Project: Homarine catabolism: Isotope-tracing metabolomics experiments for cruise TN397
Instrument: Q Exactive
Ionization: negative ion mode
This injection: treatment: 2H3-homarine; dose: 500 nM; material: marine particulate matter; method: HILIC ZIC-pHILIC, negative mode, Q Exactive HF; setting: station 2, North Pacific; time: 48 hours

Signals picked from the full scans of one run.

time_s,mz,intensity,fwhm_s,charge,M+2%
874,69.0082,5.5e5,7,-,-
874,226.9056,4.0e5,8,-,-
877,96.8699,5.4e5,21,-,-
877,97.0474,5.0e5,16,-,-
878,100.9590,5.4e5,15,-,-
878,81.9520,5.4e5,6,-,-
878,96.8882,3.8e5,19,-,-
879,87.0440,3.5e5,18,-,-
880,152.0014,3.0e5,8,-,-
881,89.0133,3.8e5,22,-,-
882,99.0188,4.8e5,107,-,-
882,93.0334,3.7e5,14,-,-
882,412.8317,2.5e5,4,-,-
883,191.0191,4.7e5,7,-,-
883,146.0714,3.4e5,22,-,-
884,88.0029,2.9e5,53,-,-
885,116.0243,5.0e5,18,-,-
885,121.0397,4.1e5,26,-,-
885,226.9056,2.6e5,11,-,-
886,147.0667,5.5e5,21,-,-
886,189.0776,3.1e5,13,-,-
886,146.0350,2.9e5,10,-,-
886,314.8749,1.9e5,10,-,-
887,69.0082,4.7e5,18,-,-
887,186.0778,3.5e5,31,-,-
887,96.0556,3.0e5,16,-,-
887,137.0346,2.6e5,31,-,-
887,113.0345,2.6e5,9,-,-
887,152.0456,2.4e5,10,-,-
888,67.0289,3.5e5,16,-,-
888,115.0390,2.9e5,10,-,-
889,118.9410,4.1e5,23,-,-
889,173.0825,2.5e5,9,-,-
890,111.0189,5.2e5,11,-,-
890,76.0028,4.0e5,16,-,-
890,114.0185,3.2e5,10,-,-
890,125.0346,2.9e5,18,-,-
890,140.0455,2.0e5,10,-,-
890,173.0461,2.0e5,10,-,-
890,135.0553,1.9e5,21,-,-
891,65.9973,5.3e5,20,-,-
891,162.0664,4.6e5,14,-,-
891,96.7123,4.5e5,4,-,-
891,175.0617,4.3e5,19,-,-
891,138.0663,3.6e5,11,-,-
891,101.0233,2.8e5,7,-,-
891,121.0285,2.4e5,57,-,-
891,160.0508,2.3e5,11,-,-
892,97.0102,5.1e5,6,-,-
892,61.1154,4.5e5,15,-,-
892,154.9646,2.3e5,4,-,-
892,215.0738,1.7e5,16,-,-
893,172.0621,2.9e5,12,-,-
893,119.0240,2.4e5,28,-,-
893,123.0189,1.8e5,10,-,-
893,164.0457,1.6e5,16,-,-
893,201.0776,1.6e5,9,-,-
894,120.0192,1.3e5,37,-,-
895,165.0774,1.9e5,9,-,-
895,158.0464,1.7e5,8,-,-
895,166.0614,1.6e5,6,-,-
895,132.0194,1.4e5,6,-,-
895,127.0502,1.4e5,11,-,-
896,98.0236,4.5e5,98,-,-
896,95.9790,1.9e5,32,-,-
896,87.0188,1.6e5,25,-,-
896,98.0348,1.5e5,37,-,-
896,172.0507,9.9e4,9,-,-
897,72.9919,1.7e5,28,-,-
897,104.0243,1.4e5,9,-,-
898,76.9687,1.5e5,9,-,-
898,249.9702,1.2e5,14,-,-
899,214.0801,1.1e5,6,-,-
900,84.0443,6.3e4,7,-,-
901,116.0342,8.0e4,25,-,-
901,103.9978,5.6e4,35,-,-
903,124.0505,4.0e5,8,-,-
903,216.0887,1.3e5,16,-,-
903,84.0272,1.2e5,16,-,-
903,200.0937,1.1e5,21,-,-
903,94.0399,9.6e4,17,-,-
903,158.0715,8.2e4,12,-,-
904,283.2644,9.0e4,11,-,-
904,200.0572,5.5e4,7,-,-
904,239.1052,5.3e4,16,-,-
905,184.9756,2.1e5,9,-,-
905,82.9598,7.4e4,39,-,-
905,84.0191,1.9e5,23,-,-
905,193.0726,7.0e4,8,-,-
905,123.0301,5.4e4,27,-,-
906,124.0506,4.3e5,15,-,-
906,111.0077,1.0e5,21,-,-
906,141.0296,5.5e4,10,-,-
906,241.0845,4.9e4,8,-,-
906,141.0659,4.4e4,28,-,-
907,76.9868,5.5e5,10,-,-
907,211.0027,5.9e4,5,-,-
908,135.0302,1.3e5,14,-,-
908,92.0323,1.1e5,51,-,-
908,174.0778,1.1e5,20,-,-
908,131.0434,5.7e4,9,-,-
908,188.0937,5.0e4,7,-,-
909,157.0113,8.3e4,29,-,-
912,133.0132,8.6e4,26,-,-
913,200.0573,8.0e4,7,-,-
913,158.0351,7.4e4,21,-,-
913,176.0571,4.9e4,15,-,-
914,94.0035,1.3e5,14,-,-
914,203.0933,8.5e4,26,-,-
914,137.0540,6.5e4,12,-,-
914,211.0735,5.6e4,19,-,-
914,118.0036,4.8e4,8,-,-
914,122.0237,4.8e4,21,-,-
914,82.0480,4.5e4,15,-,-
915,76.9688,1.8e5,154,-,-
915,103.0389,5.5e4,7,-,-
915,112.0029,4.8e4,11,-,-
916,128.9670,1.6e5,15,-,-
916,213.0734,7.4e4,8,-,-
917,146.0462,4.8e4,7,-,-
917,230.1048,4.7e4,7,-,-
918,61.0269,8.4e4,17,-,-
919,164.0651,5.7e4,34,-,-
923,84.0191,1.9e5,36,-,-
923,137.0458,9.1e4,32,-,-
923,112.0141,6.5e4,30,-,-
923,61.0430,5.7e4,17,-,-
923,144.9446,5.0e4,10,-,-
923,215.0094,4.8e4,35,-,-
924,124.0505,4.5e5,6,-,-
924,80.0242,8.6e4,9,-,-
924,119.0352,7.3e4,14,-,-
924,149.0540,7.0e4,16,-,-
924,93.0447,6.3e4,11,-,-
924,97.0031,5.7e4,41,-,-
924,153.0297,5.6e4,9,-,-
924,132.0386,5.0e4,6,-,-
924,123.0382,4.9e4,22,-,-
924,107.0239,4.2e5,11,-,-
924,142.0401,7.7e4,45,-,-
924,193.0726,7.7e4,29,-,-
924,199.0620,7.4e4,21,-,-
924,162.0301,5.1e4,39,-,-
924,210.9079,4.7e4,29,-,-
925,76.9868,5.2e5,10,-,-
925,61.0011,4.1e5,7,-,-
925,107.0368,9.8e4,30,-,-
925,155.0354,7.9e4,8,-,-
925,148.0620,7.1e4,59,-,-
925,204.0886,6.4e4,86,-,-
925,199.0734,5.5e4,54,-,-
925,136.0142,4.5e4,15,-,-
926,61.0174,4.6e5,11,-,-
926,111.0189,2.6e5,66,-,-
926,117.0198,7.7e4,28,-,-
926,122.0713,7.6e4,58,-,-
926,146.0461,6.5e4,9,-,-
926,93.0195,6.3e4,24,-,-
926,211.9119,5.7e4,9,-,-
927,68.0242,6.5e4,19,-,-
927,212.2354,5.3e4,9,-,-
928,122.0348,5.5e5,5,-,-
928,189.0402,6.2e4,12,-,-
929,173.0085,6.9e4,16,-,-
930,129.0183,4.6e4,22,-,-
931,95.9790,1.5e5,151,-,-
932,107.0239,3.9e5,7,-,-
932,225.0891,7.5e4,29,-,-
932,165.0402,6.7e4,12,-,-
932,121.0590,6.1e4,24,-,-
932,180.0773,4.9e4,22,-,-
933,124.0505,4.6e5,13,-,-
933,198.0780,1.5e5,14,-,-
933,147.0302,9.6e4,27,-,-
933,188.0572,8.7e4,23,-,-
933,153.0661,5.5e4,7,-,-
933,158.0546,5.4e4,15,-,-
933,152.0821,5.0e4,16,-,-
935,95.0239,5.2e5,74,1,-
935,135.0302,1.1e5,22,-,-
935,191.0569,8.0e4,13,-,-
935,84.0443,7.4e4,71,-,-
935,237.1242,6.4e4,34,-,-
935,85.0031,5.0e4,57,-,-
936,174.0666,1.3e5,18,-,-
936,228.0887,9.7e4,24,-,-
936,126.0298,8.9e4,24,-,-
936,61.0038,7.9e4,23,-,-
936,211.0734,6.8e4,27,-,-
936,168.0770,6.7e4,26,-,-
936,188.0935,6.2e4,22,-,-
936,170.0464,5.7e4,19,-,-
936,118.0036,5.5e4,11,-,-
936,83.0320,5.2e4,21,-,-
936,149.0347,5.1e4,32,-,-
936,237.0893,4.9e4,20,-,-
936,122.0238,4.8e4,25,-,-
936,149.0823,4.7e4,7,-,-
938,172.9572,7.3e4,26,-,-
939,107.0240,4.2e5,45,-,-
